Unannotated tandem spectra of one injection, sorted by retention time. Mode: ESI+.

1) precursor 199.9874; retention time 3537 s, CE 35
[158.850, 100]
[165.079, 3]
[182.050, 4]
[183.163, 6]

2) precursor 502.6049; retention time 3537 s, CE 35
[206.125, 14]
[220.205, 17]
[283.980, 11]
[399.390, 12]
[441.310, 17]
[447.087, 13]
[456.096, 32]
[460.901, 25]
[467.252, 52]
[475.367, 36]
[484.370, 100]
[485.307, 47]
[493.225, 35]
[493.979, 10]

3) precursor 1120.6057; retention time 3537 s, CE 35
[666.182, 76]
[778.412, 37]
[990.277, 79]
[992.415, 44]
[1087.199, 87]
[1102.381, 52]
[1112.277, 100]

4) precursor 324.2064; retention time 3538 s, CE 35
[212.102, 3]
[268.166, 100]

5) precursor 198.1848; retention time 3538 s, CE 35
[68.964, 66]
[80.936, 52]
[82.950, 93]
[93.029, 48]
[95.048, 49]
[97.094, 100]
[100.002, 34]
[107.014, 57]
[111.125, 33]
[114.001, 33]
[121.110, 54]
[125.035, 25]
[128.018, 27]
[156.933, 43]

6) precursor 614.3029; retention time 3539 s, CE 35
[371.291, 16]
[506.674, 14]
[567.807, 45]
[568.477, 19]
[571.123, 16]
[572.572, 14]
[578.605, 100]
[589.532, 17]
[595.980, 86]
[597.013, 26]
[598.684, 34]
[599.866, 27]
[604.539, 15]
[606.251, 45]

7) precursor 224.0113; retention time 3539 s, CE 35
[151.946, 2]
[152.993, 5]
[182.988, 100]
[186.983, 2]
[200.845, 10]
[205.193, 4]
[206.252, 6]
[207.235, 18]
[208.140, 16]
[209.027, 3]

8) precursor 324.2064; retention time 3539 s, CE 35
[211.977, 2]
[213.125, 3]
[247.299, 3]
[268.155, 67]
[269.234, 100]
[284.072, 2]
[307.202, 11]

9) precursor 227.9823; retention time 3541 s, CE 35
[95.078, 2]
[144.151, 2]
[172.165, 5]
[186.934, 100]
[199.993, 3]
[207.123, 3]
[209.083, 4]
[210.125, 9]

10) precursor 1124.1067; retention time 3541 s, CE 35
[780.196, 23]
[891.130, 88]
[892.094, 46]
[965.464, 16]
[991.185, 73]
[992.272, 100]
[993.879, 44]
[996.086, 46]
[1043.796, 32]
[1064.240, 22]
[1105.810, 20]
[1106.783, 34]

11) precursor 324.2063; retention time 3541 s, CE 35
[247.305, 2]
[268.156, 75]
[269.231, 100]
[307.319, 11]

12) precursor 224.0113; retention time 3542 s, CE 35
[152.009, 2]
[153.082, 3]
[177.127, 3]
[182.934, 100]
[195.927, 2]
[200.950, 9]
[206.223, 5]
[207.110, 20]
[208.078, 25]
[210.067, 2]

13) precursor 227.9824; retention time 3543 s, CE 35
[172.220, 3]
[186.875, 100]
[207.214, 3]
[209.247, 2]

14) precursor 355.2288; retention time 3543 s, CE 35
[173.073, 2]
[243.291, 2]
[265.144, 2]
[266.983, 2]
[313.829, 47]
[319.320, 7]
[325.931, 5]
[327.368, 6]
[331.411, 3]
[332.020, 2]
[336.349, 39]
[337.229, 100]

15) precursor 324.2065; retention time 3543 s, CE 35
[212.019, 3]
[213.148, 3]
[247.294, 2]
[268.187, 88]
[269.191, 100]
[307.200, 10]

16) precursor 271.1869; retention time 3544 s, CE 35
[95.058, 3]
[121.085, 5]
[143.050, 6]
[147.057, 19]
[155.045, 4]
[165.030, 3]
[169.180, 3]
[193.233, 6]
[197.086, 4]
[211.016, 6]
[229.287, 15]
[230.041, 14]
[243.091, 4]
[253.207, 100]

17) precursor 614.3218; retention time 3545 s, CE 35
[353.060, 80]
[437.030, 39]
[449.697, 38]
[506.172, 48]
[555.372, 61]
[567.479, 49]
[569.208, 37]
[572.692, 100]
[577.723, 85]
[578.370, 72]
[589.193, 40]
[591.897, 86]
[595.559, 69]
[596.230, 72]

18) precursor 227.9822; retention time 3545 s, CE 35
[172.129, 9]
[186.973, 100]
[209.118, 3]
[210.100, 7]

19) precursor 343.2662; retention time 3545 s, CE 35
[297.311, 2]
[301.683, 2]
[307.231, 4]
[314.319, 8]
[315.325, 3]
[325.280, 100]

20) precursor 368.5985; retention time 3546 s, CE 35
[199.193, 10]
[237.055, 11]
[253.249, 9]
[272.949, 13]
[280.085, 10]
[297.223, 9]
[309.003, 13]
[322.125, 8]
[323.184, 15]
[325.111, 8]
[327.174, 82]
[350.203, 90]
[351.298, 100]
[356.779, 12]

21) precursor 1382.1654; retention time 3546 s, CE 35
[1344.443, 100]
[1354.423, 42]

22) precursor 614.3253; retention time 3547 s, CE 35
[353.307, 46]
[424.426, 40]
[426.741, 58]
[498.351, 36]
[539.565, 34]
[554.618, 41]
[567.731, 100]
[569.114, 56]
[570.138, 78]
[572.609, 44]
[582.977, 48]
[595.417, 64]
[596.177, 88]
[597.516, 59]

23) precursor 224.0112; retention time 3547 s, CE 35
[121.068, 2]
[152.148, 4]
[153.042, 5]
[182.954, 100]
[195.899, 4]
[200.839, 7]
[205.233, 6]
[206.146, 5]
[207.060, 23]
[208.097, 24]
[209.019, 4]
[210.028, 3]

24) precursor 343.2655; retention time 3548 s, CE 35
[307.366, 4]
[314.295, 6]
[315.348, 4]
[325.286, 100]

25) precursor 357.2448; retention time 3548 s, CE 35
[149.134, 3]
[151.171, 2]
[163.183, 2]
[263.250, 5]
[314.231, 5]
[315.916, 10]
[321.357, 14]
[329.223, 3]
[336.300, 2]
[339.296, 100]

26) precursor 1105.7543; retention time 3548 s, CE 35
[946.661, 100]
[989.316, 43]
[1052.574, 85]

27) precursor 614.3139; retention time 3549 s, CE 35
[407.854, 18]
[418.182, 17]
[443.110, 17]
[540.523, 13]
[549.878, 54]
[568.248, 23]
[569.092, 16]
[570.898, 17]
[572.933, 16]
[589.396, 15]
[590.659, 17]
[593.203, 23]
[595.907, 100]
[604.929, 26]

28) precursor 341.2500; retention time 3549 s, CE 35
[109.027, 3]
[135.157, 3]
[187.042, 2]
[247.214, 5]
[305.214, 4]
[323.220, 100]

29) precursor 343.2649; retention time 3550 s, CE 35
[247.238, 2]
[307.219, 3]
[325.351, 100]

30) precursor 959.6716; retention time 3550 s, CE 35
[761.192, 22]
[878.378, 50]
[879.391, 18]
[924.023, 65]
[936.882, 21]
[937.998, 38]
[940.970, 100]
[941.722, 80]
[946.393, 80]
[949.735, 48]
[951.849, 74]

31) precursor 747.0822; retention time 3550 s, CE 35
[229.291, 22]
[543.302, 23]
[611.296, 39]
[640.836, 21]
[659.684, 15]
[682.227, 15]
[700.009, 21]
[701.041, 20]
[702.534, 48]
[716.528, 71]
[719.539, 65]
[723.849, 60]
[728.729, 100]
[729.613, 39]

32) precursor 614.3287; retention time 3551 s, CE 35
[518.234, 20]
[522.426, 29]
[524.649, 28]
[532.878, 44]
[534.315, 21]
[555.433, 56]
[561.819, 24]
[568.296, 68]
[572.492, 24]
[575.842, 44]
[596.112, 59]
[597.089, 100]
[599.494, 56]
[605.123, 72]

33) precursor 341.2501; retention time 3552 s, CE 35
[121.008, 2]
[135.172, 2]
[149.097, 2]
[217.018, 3]
[247.289, 6]
[305.206, 4]
[313.355, 2]
[323.231, 100]
[323.979, 2]

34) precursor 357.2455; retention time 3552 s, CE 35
[269.288, 3]
[314.165, 4]
[315.351, 3]
[316.072, 7]
[321.286, 9]
[339.299, 100]
[340.232, 2]

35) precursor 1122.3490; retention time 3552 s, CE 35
[551.911, 6]
[678.235, 6]
[766.978, 5]
[778.159, 13]
[876.451, 6]
[878.112, 29]
[879.105, 4]
[890.119, 29]
[891.166, 4]
[990.108, 100]
[991.054, 24]
[1054.965, 6]
[1085.282, 6]
[1106.092, 4]

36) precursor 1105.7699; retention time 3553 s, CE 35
[1059.208, 11]
[1087.040, 100]
[1087.940, 100]

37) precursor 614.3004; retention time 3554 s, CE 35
[267.138, 36]
[286.216, 44]
[493.117, 67]
[518.141, 52]
[567.920, 100]
[568.727, 28]
[569.671, 56]
[572.750, 50]
[586.681, 62]
[595.690, 82]
[596.434, 78]
[597.725, 43]
[603.580, 73]
[604.684, 75]

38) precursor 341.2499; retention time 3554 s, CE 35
[121.006, 6]
[147.164, 2]
[247.254, 6]
[283.075, 2]
[305.222, 2]
[323.244, 100]

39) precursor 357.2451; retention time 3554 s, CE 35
[135.162, 12]
[147.170, 16]
[187.118, 19]
[229.201, 14]
[245.237, 32]
[263.118, 20]
[269.225, 16]
[303.372, 22]
[314.297, 24]
[315.812, 87]
[316.874, 15]
[321.291, 100]
[333.698, 20]
[340.241, 12]

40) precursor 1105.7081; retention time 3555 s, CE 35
[1065.472, 100]
[1067.335, 89]
[1082.389, 46]

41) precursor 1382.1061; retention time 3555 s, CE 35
[1158.136, 100]
[1328.239, 36]
[1364.222, 62]

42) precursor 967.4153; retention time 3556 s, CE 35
[526.685, 100]
[685.815, 34]
[766.698, 40]
[823.965, 30]
[844.119, 11]
[895.910, 41]
[896.993, 13]
[920.571, 7]
[922.364, 18]
[945.630, 35]
[960.318, 14]

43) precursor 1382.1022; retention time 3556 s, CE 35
[1346.615, 100]

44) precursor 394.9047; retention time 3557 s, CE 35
[224.938, 3]
[281.098, 4]
[323.013, 3]
[335.345, 9]
[337.338, 7]
[348.877, 3]
[351.112, 4]
[353.820, 3]
[358.045, 5]
[359.271, 4]
[367.049, 4]
[376.344, 33]
[377.280, 100]
[385.760, 3]

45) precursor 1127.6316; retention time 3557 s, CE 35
[970.457, 24]
[1000.979, 27]
[1063.395, 100]
[1081.780, 67]
[1101.183, 46]
[1109.738, 33]

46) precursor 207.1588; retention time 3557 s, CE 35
[88.953, 20]
[118.965, 2]
[123.077, 2]
[133.099, 53]
[145.108, 35]
[151.090, 100]
[161.179, 6]
[163.096, 3]
[165.937, 24]
[179.069, 3]
[189.116, 21]
[190.962, 5]

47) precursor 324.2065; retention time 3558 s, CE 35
[212.033, 4]
[268.126, 100]

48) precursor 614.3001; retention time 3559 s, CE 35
[325.149, 31]
[401.923, 27]
[467.258, 30]
[480.352, 18]
[520.887, 28]
[523.200, 14]
[536.596, 19]
[567.861, 65]
[572.903, 52]
[576.430, 20]
[595.959, 100]
[596.767, 15]
[597.369, 30]
[605.271, 38]

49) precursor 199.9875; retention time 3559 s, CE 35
[158.855, 100]
[182.043, 3]
[183.107, 5]

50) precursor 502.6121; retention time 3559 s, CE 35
[288.948, 37]
[357.229, 33]
[376.060, 25]
[379.262, 28]
[446.309, 34]
[459.099, 71]
[460.937, 38]
[467.035, 24]
[474.051, 32]
[480.343, 58]
[483.050, 32]
[484.153, 100]
[485.317, 90]
[493.504, 33]

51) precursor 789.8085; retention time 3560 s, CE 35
[417.323, 30]
[466.321, 16]
[617.111, 9]
[631.078, 23]
[651.575, 33]
[657.532, 29]
[671.771, 19]
[695.976, 51]
[752.287, 25]
[754.126, 10]
[761.735, 11]
[768.576, 20]
[771.708, 100]
[772.578, 58]

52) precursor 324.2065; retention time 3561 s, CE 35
[212.114, 3]
[268.138, 100]

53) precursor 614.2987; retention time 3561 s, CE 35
[229.145, 33]
[357.337, 28]
[387.368, 38]
[483.489, 35]
[498.159, 27]
[522.173, 21]
[539.837, 25]
[568.462, 26]
[576.251, 27]
[579.233, 23]
[584.743, 53]
[595.842, 100]
[596.747, 57]
[604.777, 35]

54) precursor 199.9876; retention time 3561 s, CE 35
[158.819, 100]
[183.053, 4]

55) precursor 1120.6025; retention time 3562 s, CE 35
[687.247, 19]
[776.547, 57]
[789.928, 62]
[990.583, 39]
[1062.264, 100]
[1065.491, 14]
[1084.361, 14]
[1098.652, 72]

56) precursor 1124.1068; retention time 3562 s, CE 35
[779.524, 95]
[796.603, 31]
[869.630, 10]
[889.713, 42]
[891.362, 68]
[892.201, 75]
[991.924, 46]
[995.540, 42]
[1050.620, 61]
[1061.615, 64]
[1070.127, 42]
[1082.594, 77]
[1105.835, 100]
[1115.942, 88]

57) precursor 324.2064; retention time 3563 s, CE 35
[212.075, 3]
[268.129, 100]

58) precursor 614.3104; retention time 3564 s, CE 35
[289.181, 15]
[383.372, 9]
[467.001, 14]
[470.735, 10]
[480.404, 21]
[482.218, 11]
[554.118, 10]
[567.792, 35]
[572.323, 14]
[578.649, 14]
[593.998, 37]
[595.200, 28]
[596.249, 100]
[605.566, 10]

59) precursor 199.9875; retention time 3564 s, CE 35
[158.861, 100]
[181.927, 6]
[183.104, 5]

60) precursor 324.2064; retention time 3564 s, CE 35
[212.151, 3]
[213.139, 2]
[268.170, 90]
[269.135, 100]
[283.861, 2]
[307.095, 9]

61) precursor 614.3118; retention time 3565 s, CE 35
[415.231, 22]
[515.066, 22]
[528.622, 27]
[542.512, 22]
[568.068, 17]
[568.786, 22]
[569.858, 27]
[571.216, 16]
[590.414, 17]
[593.560, 17]
[596.316, 100]
[597.077, 14]
[599.634, 23]
[606.742, 48]

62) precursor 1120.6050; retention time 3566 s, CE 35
[540.517, 16]
[753.460, 7]
[777.797, 8]
[890.185, 55]
[924.825, 34]
[953.018, 38]
[1028.062, 15]
[1066.838, 11]
[1071.379, 20]
[1084.613, 4]
[1102.647, 100]

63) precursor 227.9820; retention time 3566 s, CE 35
[186.915, 100]
[200.226, 2]
[209.201, 2]
[210.085, 7]
[211.097, 3]

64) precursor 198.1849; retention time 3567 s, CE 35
[68.947, 40]
[80.949, 55]
[83.035, 100]
[92.973, 35]
[95.031, 45]
[96.897, 84]
[100.048, 38]
[106.991, 67]
[111.094, 48]
[113.975, 29]
[121.015, 63]
[128.099, 35]
[157.021, 57]
[180.136, 26]

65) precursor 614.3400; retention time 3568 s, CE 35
[195.063, 12]
[356.879, 14]
[395.780, 12]
[539.232, 14]
[566.555, 15]
[568.016, 34]
[570.262, 60]
[573.153, 38]
[576.449, 13]
[587.415, 16]
[596.195, 100]
[596.830, 28]
[604.798, 45]
[607.707, 26]

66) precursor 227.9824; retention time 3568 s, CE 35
[115.962, 2]
[186.889, 100]

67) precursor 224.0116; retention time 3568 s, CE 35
[152.006, 2]
[153.164, 7]
[165.188, 2]
[180.050, 4]
[182.924, 100]
[200.845, 12]
[205.212, 4]
[206.195, 4]
[207.108, 26]
[208.130, 23]
[209.136, 3]

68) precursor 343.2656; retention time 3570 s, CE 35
[247.193, 3]
[307.318, 2]
[314.345, 8]
[325.186, 100]

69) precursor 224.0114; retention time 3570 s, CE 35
[165.125, 3]
[180.146, 2]
[182.926, 100]
[196.093, 2]
[200.858, 6]
[205.109, 5]
[207.058, 18]
[208.046, 16]
[209.835, 2]

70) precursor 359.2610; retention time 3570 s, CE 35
[123.058, 3]
[156.924, 2]
[244.185, 3]
[251.166, 5]
[265.224, 4]
[312.871, 6]
[314.363, 7]
[315.750, 5]
[317.212, 5]
[318.124, 7]
[322.359, 4]
[323.385, 17]
[341.286, 100]
[342.056, 2]

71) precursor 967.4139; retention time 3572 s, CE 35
[720.381, 35]
[822.452, 11]
[890.470, 74]
[907.459, 57]
[921.104, 36]
[923.139, 17]
[931.153, 100]
[931.950, 48]
[937.722, 26]
[942.610, 69]
[947.181, 47]
[950.427, 47]

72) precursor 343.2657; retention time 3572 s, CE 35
[302.132, 2]
[307.354, 5]
[325.204, 100]

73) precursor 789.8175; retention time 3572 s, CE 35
[275.322, 7]
[505.319, 19]
[665.091, 66]
[706.933, 42]
[731.038, 34]
[738.549, 100]
[743.604, 37]
[751.636, 16]
[753.282, 42]
[753.975, 17]
[756.116, 30]
[770.983, 59]
[771.589, 9]
[772.920, 14]

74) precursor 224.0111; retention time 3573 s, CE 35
[151.996, 3]
[153.120, 3]
[165.028, 4]
[182.861, 100]
[200.804, 12]
[205.129, 3]
[206.113, 9]
[207.039, 26]
[208.108, 22]
[209.152, 2]

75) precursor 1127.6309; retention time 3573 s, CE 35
[963.122, 81]
[1062.927, 27]
[1063.748, 100]
[1122.503, 49]

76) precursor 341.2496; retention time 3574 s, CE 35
[120.981, 4]
[135.165, 5]
[148.997, 2]
[183.029, 2]
[247.240, 2]
[281.275, 2]
[283.081, 2]
[299.121, 4]
[305.231, 3]
[323.265, 100]

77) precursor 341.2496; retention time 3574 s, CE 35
[307.331, 4]
[325.195, 100]

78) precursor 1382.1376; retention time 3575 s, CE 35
[1260.428, 11]
[1317.623, 96]
[1363.811, 100]

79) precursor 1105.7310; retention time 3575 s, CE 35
[994.545, 50]
[1069.808, 25]
[1087.466, 100]
[1088.436, 18]
[1090.563, 81]

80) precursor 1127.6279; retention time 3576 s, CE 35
[1082.850, 100]
[1109.898, 24]

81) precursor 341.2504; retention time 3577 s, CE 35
[121.118, 4]
[135.065, 4]
[147.073, 3]
[161.146, 3]
[175.143, 2]
[203.174, 2]
[305.291, 4]
[323.225, 100]

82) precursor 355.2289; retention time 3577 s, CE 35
[266.960, 4]
[313.256, 4]
[313.918, 34]
[319.215, 5]
[331.762, 7]
[336.406, 34]
[337.290, 100]
[338.333, 4]

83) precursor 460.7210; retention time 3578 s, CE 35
[137.154, 6]
[210.225, 11]
[229.117, 7]
[310.342, 8]
[314.360, 20]
[317.261, 6]
[397.728, 24]
[413.842, 29]
[414.947, 6]
[418.953, 100]
[419.788, 31]
[439.829, 18]
[442.122, 50]
[442.975, 82]

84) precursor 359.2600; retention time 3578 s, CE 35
[213.050, 3]
[239.275, 2]
[245.127, 5]
[251.258, 3]
[298.752, 2]
[313.110, 3]
[315.033, 3]
[317.719, 10]
[323.369, 24]
[324.311, 3]
[335.674, 2]
[341.263, 100]
[342.299, 4]
[349.354, 4]

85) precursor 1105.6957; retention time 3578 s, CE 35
[851.763, 44]
[981.141, 77]
[1037.473, 100]
[1054.584, 23]
[1062.071, 83]

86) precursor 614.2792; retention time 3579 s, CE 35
[386.068, 13]
[491.386, 27]
[493.344, 17]
[532.104, 10]
[539.492, 15]
[541.191, 10]
[555.330, 24]
[568.121, 24]
[572.854, 19]
[589.060, 10]
[591.651, 11]
[595.760, 100]
[597.171, 14]
[605.137, 28]

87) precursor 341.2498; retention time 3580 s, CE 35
[121.030, 3]
[135.168, 3]
[147.052, 2]
[149.171, 2]
[245.220, 2]
[300.028, 2]
[305.326, 6]
[323.288, 100]

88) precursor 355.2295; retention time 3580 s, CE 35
[201.143, 3]
[235.117, 3]
[239.195, 2]
[267.194, 3]
[281.292, 3]
[309.274, 3]
[313.377, 3]
[313.995, 38]
[319.269, 9]
[327.394, 7]
[336.324, 24]
[337.365, 100]
[338.757, 3]

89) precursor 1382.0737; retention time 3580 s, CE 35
[1185.071, 44]
[1325.644, 73]
[1362.057, 100]

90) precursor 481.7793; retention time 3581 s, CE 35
[287.135, 19]
[293.196, 17]
[367.069, 14]
[381.180, 12]
[423.056, 22]
[435.305, 14]
[436.535, 14]
[439.956, 14]
[440.934, 13]
[446.340, 12]
[458.297, 23]
[463.477, 100]
[464.391, 50]
[473.226, 21]

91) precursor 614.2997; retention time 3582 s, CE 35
[425.916, 22]
[443.053, 18]
[463.143, 29]
[491.309, 23]
[527.114, 24]
[558.039, 35]
[560.517, 18]
[567.605, 24]
[568.380, 69]
[584.143, 33]
[587.428, 46]
[595.424, 100]
[596.469, 81]
[605.480, 25]

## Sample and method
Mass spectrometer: LTQ-FT (Thermo Fisher Scientific)
Run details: blank or medium control
Study: LC-MS analysis of parsley
